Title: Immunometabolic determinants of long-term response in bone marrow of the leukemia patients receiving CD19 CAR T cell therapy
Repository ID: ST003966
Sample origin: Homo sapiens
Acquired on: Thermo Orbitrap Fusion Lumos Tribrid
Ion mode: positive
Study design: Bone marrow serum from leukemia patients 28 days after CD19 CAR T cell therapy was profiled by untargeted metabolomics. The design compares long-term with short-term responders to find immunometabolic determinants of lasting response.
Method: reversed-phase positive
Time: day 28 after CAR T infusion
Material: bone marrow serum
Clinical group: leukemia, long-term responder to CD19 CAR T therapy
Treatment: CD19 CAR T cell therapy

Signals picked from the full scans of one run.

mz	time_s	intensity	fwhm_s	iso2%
595.3497	675	1.3e6	4	-
768.5345	675	1.3e6	7	-
785.9464	675	1.0e6	6	-
827.1728	675	9.8e5	6	-
718.5010	675	6.7e5	8	-
191.1430	675	6.1e5	7	-
143.9590	675	2.7e6	48	-
226.1804	675	1.9e6	3	-
209.1536	675	1.2e6	4	-
794.5489	675	1.1e6	13	-
565.3715	675	1.0e6	2	-
188.9786	675	9.2e5	48	-
731.5064	675	8.1e5	5	-
748.5204	675	8.0e5	10	-
598.3645	676	3.6e6	3	-
491.3708	676	3.4e6	6	-
526.3066	676	2.9e6	3	-
433.3676	676	2.8e6	3	-
558.4726	676	2.3e6	2	-
281.2475	676	2.1e6	2	-
415.3571	676	1.9e6	3	-
142.9912	676	1.7e6	45	-
541.4466	676	1.6e6	2	-
525.3078	676	1.5e6	3	-
721.5034	676	1.2e6	14	-
758.3693	676	1.2e6	7	-
451.3785	676	1.0e6	3	-
101.0110	676	9.3e5	8	-
798.8097	676	8.4e5	5	-
724.5008	676	8.1e5	13	-
745.6816	676	6.6e5	4	-
125.9723	676	6.3e5	7	-
597.3662	676	1.4e6	2	-
161.9696	676	8.8e5	17	-
762.6946	676	8.0e5	4	-
292.8878	676	7.9e5	7	-
714.1643	676	7.4e5	4	-
293.8856	676	6.8e5	12	-
836.5717	676	6.5e5	5	-
239.1280	676	6.3e5	6	-
